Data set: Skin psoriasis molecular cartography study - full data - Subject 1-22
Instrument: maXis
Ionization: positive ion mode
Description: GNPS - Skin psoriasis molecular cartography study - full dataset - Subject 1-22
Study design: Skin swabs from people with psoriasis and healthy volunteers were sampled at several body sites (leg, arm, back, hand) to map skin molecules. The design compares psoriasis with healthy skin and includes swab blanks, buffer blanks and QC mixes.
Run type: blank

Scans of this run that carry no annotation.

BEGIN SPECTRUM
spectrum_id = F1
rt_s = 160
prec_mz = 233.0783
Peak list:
101.065 / 0.07
117.053 / 0.06
135.081 / 0.08
157.028 / 0.07
164.982 / 0.07
197.115 / 0.09
210.787 / 0.03
210.831 / 0.03
215.132 / 0.04
217.002 / 0.06
217.101 / 0.06
233.080 / 1.00
END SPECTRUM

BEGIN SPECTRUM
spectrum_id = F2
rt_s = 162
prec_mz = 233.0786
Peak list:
101.062 / 0.02
105.038 / 0.04
177.037 / 0.05
180.012 / 0.02
188.031 / 0.04
191.023 / 0.02
192.024 / 0.04
192.969 / 0.04
193.079 / 0.04
215.114 / 0.04
217.062 / 0.02
217.106 / 0.02
217.147 / 0.15
233.079 / 1.00
END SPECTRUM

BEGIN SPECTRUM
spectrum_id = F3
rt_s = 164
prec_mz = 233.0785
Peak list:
101.074 / 0.03
107.084 / 0.02
145.126 / 0.05
155.069 / 0.04
176.104 / 0.05
180.013 / 0.03
182.093 / 0.02
188.976 / 0.04
197.008 / 0.04
203.113 / 0.04
214.996 / 0.03
217.107 / 0.27
217.142 / 0.10
218.103 / 0.04
218.149 / 0.03
233.079 / 1.00
END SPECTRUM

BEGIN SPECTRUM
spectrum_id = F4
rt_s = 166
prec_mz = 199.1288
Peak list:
82.024 / 0.10
107.088 / 0.03
121.067 / 0.06
121.110 / 0.06
139.074 / 0.07
141.055 / 0.08
142.961 / 0.04
153.079 / 0.10
159.963 / 0.03
165.092 / 0.14
182.986 / 0.07
195.098 / 0.06
199.131 / 1.00
END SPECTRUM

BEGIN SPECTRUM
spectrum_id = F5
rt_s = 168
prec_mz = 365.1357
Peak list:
117.095 / 0.04
140.121 / 0.04
157.123 / 0.14
159.144 / 0.05
175.134 / 0.03
199.018 / 0.05
202.103 / 0.03
203.059 / 0.05
223.027 / 0.02
233.082 / 0.03
249.113 / 0.03
262.170 / 0.03
265.097 / 0.03
272.175 / 0.03
281.925 / 0.04
289.200 / 0.03
307.210 / 0.02
309.162 / 0.04
323.095 / 0.03
327.137 / 0.03
349.259 / 0.25
363.159 / 0.03
365.138 / 1.00
END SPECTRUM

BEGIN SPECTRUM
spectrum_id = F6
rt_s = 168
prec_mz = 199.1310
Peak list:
119.091 / 0.07
121.068 / 0.12
165.096 / 0.07
176.962 / 0.07
181.037 / 0.06
183.100 / 0.06
199.128 / 1.00
END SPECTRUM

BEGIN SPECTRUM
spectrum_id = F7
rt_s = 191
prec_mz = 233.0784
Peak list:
97.102 / 0.04
99.042 / 0.05
101.060 / 0.07
125.093 / 0.08
137.102 / 0.06
139.071 / 0.04
171.142 / 0.07
173.081 / 0.07
177.014 / 0.05
185.958 / 0.06
188.075 / 0.03
197.113 / 0.09
215.065 / 0.04
217.143 / 0.02
220.954 / 0.04
233.080 / 1.00
END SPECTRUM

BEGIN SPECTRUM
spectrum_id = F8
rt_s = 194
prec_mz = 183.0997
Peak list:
83.048 / 0.08
93.075 / 0.03
108.957 / 0.07
116.995 / 0.11
117.067 / 0.05
125.035 / 0.16
125.096 / 0.05
126.100 / 0.06
127.017 / 0.14
137.095 / 0.07
139.061 / 0.15
141.961 / 0.16
147.083 / 0.07
148.976 / 0.11
151.966 / 0.06
153.052 / 0.06
154.060 / 0.07
155.041 / 0.16
156.137 / 0.51
157.136 / 0.03
159.972 / 0.15
163.959 / 0.08
165.080 / 0.06
175.071 / 0.05
177.981 / 0.11
183.103 / 1.00
END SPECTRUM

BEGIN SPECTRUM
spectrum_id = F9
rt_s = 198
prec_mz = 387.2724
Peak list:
147.104 / 0.05
151.976 / 0.06
166.096 / 0.03
178.121 / 0.14
188.072 / 0.07
196.133 / 0.04
205.132 / 1.00
206.132 / 0.20
206.216 / 0.02
207.101 / 0.05
217.148 / 0.06
226.118 / 0.05
226.872 / 0.06
235.085 / 0.05
252.006 / 0.05
259.059 / 0.07
260.936 / 0.04
261.103 / 0.04
278.947 / 0.03
287.027 / 0.03
288.922 / 0.04
295.950 / 0.11
298.914 / 0.05
329.078 / 0.05
333.087 / 0.04
335.094 / 0.06
344.069 / 0.04
347.169 / 0.05
368.270 / 0.09
385.350 / 0.03
387.276 / 0.06
END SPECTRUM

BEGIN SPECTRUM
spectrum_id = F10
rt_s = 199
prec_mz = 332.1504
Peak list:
105.033 / 0.05
149.059 / 1.00
150.063 / 0.11
151.064 / 0.02
END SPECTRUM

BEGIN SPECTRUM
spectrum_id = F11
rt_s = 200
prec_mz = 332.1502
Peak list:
105.032 / 0.03
149.059 / 1.00
150.063 / 0.15
151.063 / 0.03
END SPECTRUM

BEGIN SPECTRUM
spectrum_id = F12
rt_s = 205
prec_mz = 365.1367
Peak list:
99.079 / 0.07
101.059 / 0.03
101.099 / 0.02
115.074 / 0.05
117.093 / 0.03
155.104 / 0.04
157.123 / 0.07
167.069 / 0.04
171.066 / 0.02
175.136 / 0.04
175.150 / 0.03
177.030 / 0.03
215.163 / 0.02
215.186 / 0.02
223.127 / 0.03
239.165 / 0.02
250.155 / 0.05
251.181 / 0.02
257.073 / 0.04
265.149 / 0.02
269.035 / 0.04
284.188 / 0.02
294.062 / 0.03
296.034 / 0.03
297.172 / 0.03
309.001 / 0.02
317.254 / 0.02
345.275 / 0.02
347.181 / 0.03
349.092 / 0.03
349.267 / 0.15
350.261 / 0.05
361.706 / 0.02
363.215 / 0.07
363.260 / 0.02
365.137 / 1.00
END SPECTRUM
